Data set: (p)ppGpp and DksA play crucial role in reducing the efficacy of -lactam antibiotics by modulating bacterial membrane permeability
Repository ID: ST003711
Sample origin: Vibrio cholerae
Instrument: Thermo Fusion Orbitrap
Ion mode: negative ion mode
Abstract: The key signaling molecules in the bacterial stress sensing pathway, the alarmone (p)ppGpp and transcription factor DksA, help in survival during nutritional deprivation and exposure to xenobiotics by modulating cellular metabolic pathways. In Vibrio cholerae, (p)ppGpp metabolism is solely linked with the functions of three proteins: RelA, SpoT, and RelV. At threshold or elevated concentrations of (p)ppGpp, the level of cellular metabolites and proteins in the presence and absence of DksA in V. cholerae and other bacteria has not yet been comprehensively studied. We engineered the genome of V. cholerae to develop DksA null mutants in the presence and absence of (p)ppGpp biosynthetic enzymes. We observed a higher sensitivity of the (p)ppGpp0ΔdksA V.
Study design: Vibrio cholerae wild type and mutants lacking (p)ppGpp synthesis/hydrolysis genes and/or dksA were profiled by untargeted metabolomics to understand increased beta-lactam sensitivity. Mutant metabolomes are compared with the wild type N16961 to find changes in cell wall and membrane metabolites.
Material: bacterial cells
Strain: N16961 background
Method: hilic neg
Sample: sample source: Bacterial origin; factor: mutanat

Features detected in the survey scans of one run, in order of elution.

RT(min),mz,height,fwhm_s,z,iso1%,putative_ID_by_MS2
5.38,160.842,7.2e5,20,-,-,
5.38,162.839,6.8e5,21,-,-,
5.38,197.808,3.5e5,32,1,2,
5.38,217.048,2.9e5,12,1,8,
5.38,477.173,2.0e5,12,1,19,
5.38,164.836,1.9e5,21,-,-,
5.38,146.046,1.8e5,12,-,-,
5.38,166.836,7.3e4,14,-,-,
5.38,161.842,6.5e4,14,-,-,
5.41,195.811,2.7e5,32,1,3,
5.47,500.658,7.9e4,11,2,42,
5.50,215.033,4.1e5,18,1,6,
5.50,237.092,6.9e4,14,-,-,
5.53,116.072,6.5e5,12,1,6,
5.55,245.043,5.4e5,14,1,7,C6H14O8P-
5.55,180.067,2.1e5,11,-,-,
5.55,508.655,5.9e4,12,2,46,
5.58,145.014,3.0e5,7,1,5,C5H5O5-
5.58,101.024,1.7e5,11,1,5,
5.58,179.056,1.6e5,21,1,6,
5.64,114.056,2.1e5,12,1,5,
5.70,217.003,2.5e5,50,-,-,
5.70,127.001,1.2e5,50,1,5,
5.70,157.994,6.7e4,48,-,-,
5.70,201.026,6.6e4,48,1,8,
5.73,142.975,3.6e5,46,-,-,
5.76,132.946,1.0e5,28,-,-,
5.79,237.062,1.4e5,14,1,12,C8H13O8-
5.82,115.004,6.6e5,9,1,4,
5.82,145.014,1.6e5,7,-,-,C5H5O5-
5.82,158.989,1.1e5,50,1,7,
5.88,117.019,8.8e6,7,1,4,
5.88,73.029,9.3e5,7,1,3,
5.88,99.009,2.3e5,7,1,4,
5.88,273.002,1.1e5,7,-,-,
5.88,228.908,6.4e4,7,-,-,
5.88,190.952,5.9e4,7,-,-,
5.94,147.030,2.3e6,9,1,5,C5H7O5-
5.94,403.556,7.3e5,9,2,25,
5.94,129.019,5.7e5,9,1,5,
5.94,174.041,5.6e5,9,1,7,
5.94,257.078,3.4e5,7,1,11,C10H13N2O6-
5.94,159.077,1.1e5,7,-,-,C6H11N2O3-
5.94,784.151,6.5e4,7,1,30,
5.97,259.130,1.6e5,9,1,11,
5.97,352.997,6.7e4,9,-,-,
6.00,382.551,4.9e5,7,2,23,
6.00,486.044,9.5e4,5,-,-,C12H18N5O12P2-
6.03,338.544,2.6e5,7,-,-,
6.03,596.021,1.5e5,5,-,-,
6.03,134.895,1.4e5,11,-,-,
6.03,678.096,1.3e5,7,-,-,
6.03,717.295,6.0e4,7,-,-,
6.06,558.065,1.4e6,7,1,16,C15H22N5O14P2-
6.06,606.075,6.0e5,9,1,19,
6.06,245.114,3.8e5,7,1,11,
6.06,88.040,1.7e5,11,-,-,
6.06,264.073,1.2e5,7,1,9,C9H14NO8-
6.06,302.534,7.4e4,7,-,-,
6.06,219.978,6.2e4,9,-,-,
6.09,146.046,3.1e7,7,1,5,C5H8NO4-
6.09,128.035,3.6e6,7,1,5,
6.09,133.014,2.0e6,11,1,5,Malic acid; C4H6O5 [M-H]-
6.09,102.056,1.6e6,7,1,4,
6.09,331.055,8.7e5,7,1,10,
6.09,246.062,6.5e5,7,1,10,
6.09,228.051,3.7e5,7,1,8,C9H10NO6-
6.09,306.077,2.8e5,7,1,10,
6.09,260.078,2.2e5,9,1,12,
6.09,369.011,2.0e5,7,-,-,
6.09,315.081,1.8e5,5,-,-,C10H16N2NaO8-
6.09,184.002,1.2e5,9,-,-,
6.09,242.067,1.2e5,9,-,-,
6.09,147.043,1.0e5,9,-,-,
6.09,244.023,8.1e4,9,-,-,
6.12,488.162,2.4e6,7,1,19,
6.12,439.076,1.3e6,5,1,13,
6.12,96.960,9.3e5,7,-,-,
6.12,247.094,4.2e5,9,1,10,C9H15N2O6-
6.12,565.048,3.9e5,7,1,18,Uridine diphosphate glucose; C15H24N2O17P2 [M-H]-
6.12,281.969,2.1e5,5,-,-,
6.12,132.030,1.2e5,11,-,-,
6.12,132.868,8.8e4,9,-,-,
6.12,173.057,8.5e4,7,-,-,
6.12,260.089,6.5e4,7,-,-,
6.12,98.956,6.1e4,5,-,-,
6.15,98.025,2.1e5,11,1,5,
6.15,511.107,1.4e5,7,-,-,
6.15,362.603,1.3e5,9,-,-,
6.15,118.051,1.0e5,12,-,-,
6.15,168.991,8.1e4,9,-,-,
6.15,688.172,8.1e4,9,-,-,
6.15,318.060,6.7e4,7,-,-,
6.15,343.050,6.6e4,7,-,-,
6.15,459.684,6.1e4,7,-,-,
6.17,341.109,2.5e6,9,1,13,
6.17,401.130,1.9e6,9,1,15,
6.17,346.056,8.3e5,12,1,11,
6.17,595.664,7.8e5,7,2,49,
6.17,233.078,6.2e5,9,1,10,
6.17,160.061,4.4e5,7,1,6,
6.17,513.123,3.2e5,7,1,18,
6.17,387.115,3.1e5,9,1,14,
6.17,499.107,1.1e5,9,1,19,C14H28O17P-
6.17,431.104,1.1e5,9,1,15,
6.17,166.975,1.1e5,7,-,-,C3H4O6P-
6.17,509.092,7.7e4,7,-,-,
6.17,618.086,7.0e4,9,-,-,
6.17,475.131,6.5e4,11,1,17,
6.20,377.086,1.3e6,9,1,13,
6.20,171.006,7.1e5,11,1,3,
6.20,323.029,2.9e5,11,1,10,
6.20,535.085,2.4e5,9,2,41,
6.20,275.089,2.2e5,7,1,11,C10H15N2O7-
6.20,404.105,1.8e5,7,1,15,
6.20,614.641,5.9e4,7,2,41,
6.23,229.012,1.6e5,12,1,6,C5H10O8P-
6.23,217.083,1.2e5,7,-,-,C8H13N2O5-
6.23,524.626,1.0e5,5,-,-,
6.26,245.114,3.4e5,7,-,-,
6.26,290.100,1.5e5,9,1,8,
6.26,243.099,1.5e5,7,-,-,C10H15N2O5-
6.26,227.104,1.3e5,7,-,-,
6.26,138.980,1.1e5,14,-,-,
6.26,165.019,6.2e4,44,-,-,
6.26,74.025,6.0e4,12,-,-,
6.29,145.062,2.5e5,7,-,-,C5H9N2O3-
6.29,426.022,2.1e5,16,1,10,
6.29,132.946,7.0e4,9,-,-,
6.29,402.995,6.9e4,12,1,7,
6.32,259.023,1.2e6,12,1,7,
6.32,362.051,2.7e5,9,1,10,
6.32,322.045,1.9e5,11,1,11,
6.32,154.975,8.3e4,19,-,-,
6.32,289.033,6.4e4,12,-,-,
6.35,96.969,2.1e6,18,-,-,H2O4P-
6.35,191.020,1.1e6,12,1,6,Citric acid; C6H8O7 [M-H]-
6.35,305.069,4.5e5,7,2,21,
6.35,184.986,3.9e5,18,1,4,C3H6O7P-
6.35,78.959,3.6e5,16,-,-,
6.35,357.000,2.0e5,11,1,6,C6H15O13P2-
6.35,111.009,1.0e5,11,-,-,
6.35,131.046,8.1e4,11,-,-,
6.35,104.035,6.2e4,9,-,-,
6.38,214.049,7.3e5,9,1,6,C5H13NO6P-
6.38,194.947,4.4e5,12,-,-,
6.38,611.145,4.3e5,7,1,22,
6.38,176.936,1.8e5,11,-,-,
6.38,232.902,1.3e5,16,-,-,
6.38,330.880,1.2e5,16,-,-,
6.38,312.026,7.7e4,7,-,-,
6.38,292.924,6.9e4,11,-,-,
6.41,174.088,1.3e5,9,-,-,
6.41,131.082,6.6e4,9,-,-,
6.41,368.835,6.5e4,18,-,-,
6.44,187.109,4.6e5,9,1,9,C8H15N2O3-
6.44,289.116,1.4e5,7,-,-,
6.44,460.205,1.3e5,7,1,21,C18H30N5O9-
6.44,169.098,6.0e4,7,-,-,
6.50,170.902,8.2e4,28,-,-,
6.50,425.081,7.0e4,7,-,-,
6.53,250.133,1.7e5,7,1,11,
6.53,318.131,1.3e5,7,1,14,C12H20N3O7-
6.53,154.062,1.0e5,32,-,-,C6H8N3O2-
6.59,108.902,6.5e4,30,-,-,
6.68,98.967,6.6e4,46,-,-,
6.74,628.154,7.1e5,9,1,18,C19H32N7O13P2-
6.74,666.110,7.4e4,7,-,-,
6.82,235.076,6.6e4,9,-,-,C8H15N2O4S-
6.85,116.972,7.3e4,18,-,-,
6.85,155.002,7.1e4,55,-,-,
6.91,665.215,1.3e5,7,1,25,
6.91,189.088,1.0e5,7,-,-,C7H13N2O4-
6.97,158.970,6.9e4,12,-,-,
6.97,252.893,6.6e4,11,-,-,
7.00,294.903,2.9e5,11,1,6,
7.00,392.880,2.2e5,9,1,7,
7.00,134.047,9.7e4,57,1,6,
7.03,156.991,2.3e7,11,1,4,
7.03,142.975,2.7e6,9,1,3,
7.03,352.945,1.4e6,7,1,8,
7.03,254.968,1.1e6,7,1,6,
7.03,310.935,6.1e5,9,1,6,
7.03,450.922,4.6e5,7,1,11,
7.03,408.911,4.5e5,7,-,-,
7.03,338.929,3.1e5,7,-,-,
7.03,132.946,2.4e5,18,-,-,
7.03,506.889,2.2e5,7,-,-,
7.03,240.952,1.7e5,7,-,-,
7.03,490.857,1.4e5,9,-,-,
7.03,588.834,1.3e5,7,-,-,
7.03,436.906,1.2e5,7,-,-,
7.03,548.899,1.2e5,7,-,-,
7.03,128.959,1.2e5,9,-,-,
7.03,410.910,1.2e5,7,-,-,
7.03,296.919,1.2e5,9,-,-,
7.03,394.896,1.1e5,9,-,-,
7.03,686.811,1.0e5,5,-,-,
7.03,508.886,7.0e4,5,-,-,
7.03,340.928,6.8e4,7,-,-,
